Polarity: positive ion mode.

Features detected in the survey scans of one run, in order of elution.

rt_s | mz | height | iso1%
919 | 482.461 | 3.1e1 | -
919 | 537.507 | 2.9e1 | -
919 | 480.449 | 2.3e1 | -
919 | 103.958 | 2.2e1 | -
919 | 111.277 | 1.4e1 | -
919 | 102.092 | 1.1e1 | -
919 | 486.500 | 8.3e0 | -
919 | 610.621 | 3.3e1 | -
919 | 551.519 | 3.0e1 | -
919 | 541.193 | 2.9e1 | -
919 | 137.964 | 2.3e1 | -
919 | 466.432 | 1.7e1 | -
919 | 124.967 | 1.5e1 | -
919 | 504.456 | 1.4e1 | -
919 | 684.643 | 1.3e1 | -
919 | 928.228 | 8.1e0 | -
920 | 338.341 | 3.0e1 | -
920 | 660.646 | 2.7e1 | -
920 | 607.594 | 2.5e1 | -
920 | 156.991 | 2.1e1 | -
920 | 603.575 | 1.7e1 | -
920 | 575.529 | 1.5e1 | -
920 | 490.428 | 1.0e1 | -
920 | 548.514 | 4.9e1 | -
920 | 508.479 | 3.7e1 | -
920 | 648.639 | 3.6e1 | -
920 | 616.588 | 2.7e1 | -
920 | 638.647 | 2.6e1 | -
920 | 470.460 | 2.1e1 | -
920 | 187.982 | 1.2e1 | -
921 | 141.957 | 4.0e1 | -
921 | 620.617 | 3.9e1 | -
921 | 532.486 | 2.6e1 | -
921 | 577.545 | 2.2e1 | -
921 | 688.676 | 1.7e1 | -
921 | 478.428 | 1.7e1 | -
921 | 102.133 | 1.3e1 | -
921 | 646.627 | 3.3e1 | -
921 | 481.308 | 1.9e1 | -
921 | 493.461 | 1.5e1 | -
921 | 109.519 | 1.2e1 | -
922 | 508.489 | 4.3e1 | -
922 | 648.625 | 3.5e1 | -
922 | 100.961 | 2.6e1 | -
922 | 482.467 | 2.5e1 | -
922 | 140.963 | 2.5e1 | -
922 | 621.609 | 2.4e1 | -
922 | 302.896 | 2.1e1 | -
922 | 492.457 | 2.1e1 | -
922 | 125.971 | 1.7e1 | -
922 | 399.319 | 1.5e1 | -
922 | 528.554 | 1.4e1 | -
922 | 105.953 | 7.3e0 | -
922 | 284.911 | 5.2e1 | -
922 | 583.598 | 1.9e1 | -
922 | 137.970 | 1.7e1 | -
923 | 594.586 | 4.7e1 | -
923 | 536.510 | 4.6e1 | -
923 | 540.542 | 4.5e1 | -
923 | 569.584 | 2.2e1 | -
923 | 679.690 | 1.1e1 | -
923 | 146.981 | 3.8e1 | -
923 | 715.686 | 1.2e1 | -
924 | 494.465 | 3.3e1 | -
924 | 607.579 | 2.2e1 | -
924 | 651.647 | 1.6e1 | -
924 | 497.477 | 1.5e1 | -
924 | 516.449 | 1.4e1 | -
924 | 457.339 | 1.3e1 | -
924 | 687.662 | 1.0e1 | -
924 | 549.518 | 2.8e1 | -
924 | 579.567 | 2.8e1 | -
924 | 565.552 | 2.7e1 | -
924 | 541.203 | 2.6e1 | -
924 | 484.483 | 2.5e1 | -
924 | 591.552 | 2.4e1 | -
924 | 509.490 | 1.9e1 | -
924 | 665.670 | 1.8e1 | -
924 | 675.658 | 1.7e1 | -
924 | 147.954 | 1.3e1 | -
925 | 554.561 | 4.9e1 | -
925 | 566.558 | 4.8e1 | 55
925 | 592.584 | 4.6e1 | -
925 | 586.538 | 3.0e1 | -
925 | 117.961 | 2.8e1 | -
925 | 478.440 | 1.5e1 | -
925 | 207.016 | 1.4e1 | -
925 | 715.178 | 1.3e1 | -
925 | 630.596 | 2.8e1 | -
925 | 494.809 | 2.5e1 | -
925 | 182.190 | 2.0e1 | -
926 | 241.885 | 3.3e1 | -
926 | 927.236 | 2.1e1 | -
926 | 570.472 | 1.8e1 | -
926 | 487.356 | 1.3e1 | -
926 | 125.972 | 9.7e0 | -
926 | 112.082 | 9.2e0 | -
926 | 522.494 | 5.0e1 | -
926 | 539.534 | 3.3e1 | -
926 | 595.596 | 2.4e1 | -
926 | 244.888 | 2.4e1 | -
926 | 559.486 | 1.7e1 | -
927 | 600.539 | 3.1e1 | -
927 | 100.961 | 2.7e1 | -
927 | 670.612 | 2.3e1 | -
927 | 609.622 | 1.9e1 | -
927 | 545.477 | 1.1e1 | -
927 | 706.721 | 9.1e0 | -
927 | 141.955 | 4.5e1 | -
927 | 537.518 | 3.3e1 | -
927 | 591.564 | 2.8e1 | -
927 | 100.958 | 2.6e1 | -
927 | 506.474 | 2.5e1 | -
927 | 183.966 | 1.8e1 | -
927 | 102.127 | 1.6e1 | -
927 | 490.423 | 1.4e1 | -
928 | 534.497 | 4.5e1 | -
928 | 496.478 | 4.1e1 | -
928 | 650.658 | 3.8e1 | 47
928 | 658.602 | 2.6e1 | -
928 | 642.582 | 2.3e1 | -
928 | 482.463 | 2.1e1 | -
928 | 526.528 | 4.0e1 | -
928 | 453.786 | 3.7e1 | -
928 | 172.985 | 1.3e1 | -
929 | 588.546 | 4.4e1 | -
929 | 607.588 | 3.5e1 | -
929 | 523.510 | 2.4e1 | -
929 | 256.908 | 2.4e1 | -
929 | 633.627 | 2.1e1 | -
929 | 556.591 | 2.1e1 | -
929 | 167.987 | 1.7e1 | -
929 | 689.652 | 1.5e1 | -
930 | 605.586 | 3.4e1 | -
930 | 663.660 | 2.8e1 | -
930 | 572.511 | 2.7e1 | -
930 | 598.516 | 1.4e1 | -
930 | 689.680 | 1.1e1 | -
930 | 516.445 | 8.1e0 | -
930 | 131.532 | 7.1e0 | -
930 | 644.615 | 3.4e1 | -
930 | 660.642 | 2.9e1 | -
930 | 688.663 | 2.4e1 | -
930 | 113.518 | 1.8e1 | -
930 | 643.581 | 1.8e1 | -
930 | 354.934 | 1.4e1 | -
930 | 505.256 | 1.1e1 | -
930 | 171.148 | 7.1e0 | -
931 | 604.578 | 5.1e1 | -
931 | 138.976 | 3.4e1 | -
931 | 563.530 | 2.9e1 | -
931 | 589.534 | 2.4e1 | -
931 | 684.648 | 1.8e1 | -
931 | 102.509 | 1.4e1 | -
931 | 115.965 | 4.8e1 | -
931 | 648.637 | 4.2e1 | -
931 | 470.470 | 2.2e1 | -
931 | 617.570 | 2.2e1 | -
931 | 597.595 | 1.6e1 | -
931 | 704.705 | 1.5e1 | -
931 | 429.312 | 1.4e1 | -
931 | 154.970 | 1.4e1 | -
931 | 377.319 | 9.4e0 | -
932 | 602.559 | 4.0e1 | -
932 | 101.009 | 3.4e1 | -
932 | 553.551 | 3.4e1 | -
932 | 567.566 | 2.9e1 | -
932 | 573.506 | 2.1e1 | -
932 | 651.666 | 1.8e1 | -
932 | 675.646 | 1.5e1 | -
932 | 629.561 | 1.5e1 | -
932 | 380.329 | 1.2e1 | -
932 | 660.628 | 3.3e1 | -
932 | 182.189 | 2.2e1 | -
932 | 313.910 | 2.2e1 | -
932 | 673.631 | 1.8e1 | -
932 | 689.680 | 1.1e1 | -
933 | 658.630 | 3.8e1 | -
933 | 494.460 | 2.9e1 | -
933 | 637.632 | 2.1e1 | -
933 | 653.676 | 1.7e1 | -
933 | 507.266 | 3.8e1 | -
933 | 638.660 | 3.8e1 | -
933 | 650.665 | 3.4e1 | -
933 | 498.508 | 3.2e1 | -
933 | 586.539 | 2.7e1 | -
933 | 541.550 | 2.2e1 | -
933 | 102.127 | 1.0e1 | -
934 | 512.509 | 3.4e1 | -
934 | 623.624 | 3.0e1 | -
934 | 593.579 | 2.6e1 | -
934 | 487.363 | 1.3e1 | -
934 | 124.964 | 8.1e0 | -
934 | 634.623 | 5.2e1 | -
934 | 614.543 | 3.1e1 | -
934 | 549.523 | 2.6e1 | -
934 | 581.575 | 2.6e1 | -
935 | 636.628 | 4.4e1 | -
935 | 520.484 | 3.2e1 | -
935 | 585.493 | 1.7e1 | -
935 | 531.467 | 1.2e1 | -
935 | 732.701 | 9.1e0 | -
935 | 494.472 | 2.9e1 | -
935 | 468.446 | 2.8e1 | -
935 | 521.483 | 2.0e1 | -
935 | 217.099 | 9.1e0 | -
935 | 207.015 | 7.1e0 | -
936 | 579.572 | 3.7e1 | -
936 | 501.385 | 1.3e1 | -
936 | 557.474 | 1.3e1 | -
936 | 457.328 | 1.1e1 | -
936 | 620.604 | 4.5e1 | 65
936 | 646.622 | 4.4e1 | -
936 | 115.964 | 4.2e1 | -
936 | 572.517 | 3.3e1 | -
936 | 443.333 | 1.0e1 | -
936 | 124.969 | 1.0e1 | -
937 | 284.913 | 4.0e1 | -
937 | 624.642 | 4.0e1 | -
937 | 660.649 | 3.2e1 | -
937 | 664.668 | 3.0e1 | -
937 | 542.567 | 2.4e1 | -
937 | 101.966 | 2.0e1 | -
937 | 601.547 | 1.9e1 | -
937 | 496.483 | 3.3e1 | -
937 | 494.809 | 2.2e1 | -
937 | 612.650 | 1.8e1 | -
938 | 522.502 | 5.2e1 | -
938 | 551.531 | 3.7e1 | -
938 | 532.476 | 3.7e1 | -
938 | 508.478 | 3.6e1 | -
938 | 661.627 | 2.4e1 | -
938 | 595.605 | 2.4e1 | -
938 | 561.523 | 2.2e1 | -
938 | 675.651 | 1.9e1 | -
938 | 659.635 | 1.8e1 | -
938 | 598.622 | 1.7e1 | -
938 | 138.980 | 3.0e1 | -
938 | 371.270 | 1.4e1 | -
938 | 507.449 | 1.2e1 | -
939 | 568.581 | 5.3e1 | -
939 | 524.513 | 5.2e1 | -
939 | 588.540 | 4.5e1 | -
939 | 497.480 | 2.0e1 | -
939 | 692.699 | 1.9e1 | -
939 | 286.913 | 1.9e1 | -
939 | 567.555 | 3.3e1 | -
939 | 539.535 | 3.2e1 | -
939 | 617.570 | 2.2e1 | -
939 | 302.896 | 1.9e1 | -
939 | 100.955 | 1.7e1 | -
939 | 504.458 | 1.4e1 | -
940 | 574.530 | 5.0e1 | -
940 | 596.599 | 4.7e1 | -
940 | 145.958 | 3.9e1 | -
940 | 563.526 | 3.7e1 | -
940 | 313.273 | 2.9e1 | -
940 | 637.649 | 2.8e1 | -
940 | 496.491 | 3.3e1 | -
940 | 600.551 | 3.1e1 | -
940 | 619.585 | 2.9e1 | -
940 | 520.480 | 2.8e1 | -
940 | 702.676 | 2.4e1 | -
940 | 558.497 | 2.4e1 | -
940 | 167.990 | 1.5e1 | -
940 | 732.739 | 1.4e1 | -
940 | 336.309 | 1.1e1 | -
940 | 125.969 | 9.3e0 | -
941 | 142.989 | 4.0e1 | -
941 | 609.604 | 3.7e1 | -
941 | 674.641 | 3.1e1 | -
941 | 680.698 | 2.4e1 | -
941 | 651.653 | 2.2e1 | -
941 | 583.598 | 2.1e1 | -
941 | 429.399 | 2.0e1 | -
941 | 113.965 | 1.9e1 | -
941 | 685.645 | 1.4e1 | -
941 | 407.324 | 5.2e1 | -
941 | 110.017 | 3.4e1 | -
941 | 484.495 | 3.0e1 | -
941 | 494.472 | 2.1e1 | -
941 | 470.471 | 1.7e1 | -
941 | 113.518 | 1.5e1 | -
941 | 693.711 | 1.3e1 | -
941 | 639.146 | 1.1e1 | -
941 | 613.647 | 9.1e0 | -
942 | 610.612 | 5.1e1 | -
942 | 555.567 | 3.3e1 | -
942 | 103.957 | 2.8e1 | -
942 | 611.632 | 2.7e1 | -
942 | 584.494 | 1.8e1 | -
942 | 608.599 | 5.2e1 | -
942 | 596.611 | 4.9e1 | -
942 | 643.601 | 1.8e1 | -
942 | 105.959 | 1.2e1 | -
942 | 102.506 | 1.1e1 | -
943 | 141.959 | 4.6e1 | -
943 | 662.650 | 3.8e1 | -
943 | 690.674 | 2.9e1 | -
943 | 533.483 | 2.1e1 | -
943 | 599.507 | 1.9e1 | -
943 | 663.665 | 1.8e1 | -
943 | 341.272 | 1.5e1 | -
943 | 716.708 | 1.5e1 | -
943 | 284.908 | 3.6e1 | -
943 | 546.494 | 3.2e1 | -
943 | 506.466 | 2.9e1 | -
943 | 140.963 | 2.2e1 | -
944 | 526.526 | 5.1e1 | -
944 | 540.552 | 5.0e1 | -
944 | 638.638 | 4.6e1 | -
944 | 565.546 | 4.2e1 | -
944 | 652.664 | 3.1e1 | -
944 | 633.608 | 2.8e1 | -
944 | 547.506 | 2.7e1 | -
944 | 598.620 | 2.1e1 | -
944 | 357.267 | 1.6e1 | -
944 | 486.500 | 1.4e1 | -
944 | 597.493 | 1.4e1 | -
944 | 636.640 | 5.1e1 | -
944 | 508.490 | 3.7e1 | -
944 | 535.496 | 2.8e1 | -
944 | 453.788 | 2.7e1 | -
944 | 401.292 | 2.1e1 | -
944 | 504.447 | 1.2e1 | -
945 | 577.548 | 3.5e1 | -
945 | 586.526 | 3.0e1 | -
945 | 611.617 | 2.9e1 | -
945 | 649.640 | 2.6e1 | -
945 | 672.622 | 2.5e1 | -
945 | 686.638 | 2.1e1 | -
945 | 691.683 | 1.6e1 | -
945 | 156.987 | 1.4e1 | -
945 | 100.960 | 1.4e1 | -
945 | 456.451 | 1.3e1 | -
946 | 672.641 | 3.1e1 | -
946 | 584.609 | 2.6e1 | -
946 | 625.648 | 2.2e1 | -
946 | 492.455 | 1.9e1 | -
946 | 629.603 | 1.5e1 | -
946 | 663.477 | 1.4e1 | -
946 | 546.502 | 3.5e1 | -
946 | 532.490 | 3.4e1 | -
946 | 539.538 | 3.3e1 | -
946 | 541.553 | 2.6e1 | -
946 | 670.626 | 2.4e1 | -
947 | 648.631 | 5.2e1 | -
947 | 574.530 | 3.9e1 | -
947 | 494.463 | 3.0e1 | -
947 | 639.653 | 2.3e1 | -
947 | 599.616 | 1.3e1 | -
947 | 663.657 | 2.1e1 | -
947 | 480.454 | 2.0e1 | -
947 | 470.461 | 1.9e1 | -
947 | 712.668 | 1.8e1 | -
947 | 499.506 | 1.4e1 | -
948 | 664.662 | 3.8e1 | -
948 | 621.603 | 3.7e1 | -
948 | 591.562 | 3.5e1 | -
948 | 614.546 | 3.3e1 | -
948 | 690.691 | 2.8e1 | -
948 | 497.485 | 1.8e1 | -
948 | 699.656 | 1.5e1 | -
948 | 494.823 | 1.4e1 | -
948 | 100.965 | 1.4e1 | -
948 | 630.597 | 5.0e1 | -
948 | 579.572 | 3.8e1 | -
948 | 496.484 | 3.0e1 | -
948 | 684.646 | 2.8e1 | -
948 | 518.470 | 2.7e1 | -
948 | 631.578 | 2.5e1 | -
948 | 136.024 | 1.4e1 | -
948 | 733.548 | 1.4e1 | -
949 | 624.637 | 4.9e1 | -
949 | 583.588 | 2.8e1 | -
949 | 523.496 | 2.6e1 | -
949 | 647.618 | 2.6e1 | -
949 | 482.477 | 2.5e1 | -
949 | 393.210 | 1.9e1 | -
949 | 429.410 | 1.0e1 | -
949 | 646.631 | 5.1e1 | -
949 | 593.581 | 4.8e1 | -
949 | 623.619 | 3.7e1 | -
949 | 145.957 | 3.3e1 | -
949 | 245.880 | 3.1e1 | -
949 | 506.474 | 2.9e1 | -
949 | 651.642 | 2.9e1 | -
949 | 715.202 | 2.5e1 | -
949 | 521.477 | 2.2e1 | -
949 | 927.227 | 1.8e1 | -
950 | 567.566 | 4.1e1 | -
950 | 165.990 | 2.4e1 | -
950 | 443.327 | 1.9e1 | -
950 | 598.603 | 1.6e1 | -
950 | 718.710 | 1.6e1 | -
950 | 244.885 | 1.4e1 | -
950 | 398.213 | 1.3e1 | -
950 | 928.244 | 1.1e1 | -
950 | 105.955 | 1.0e1 | -
950 | 560.513 | 4.3e1 | -
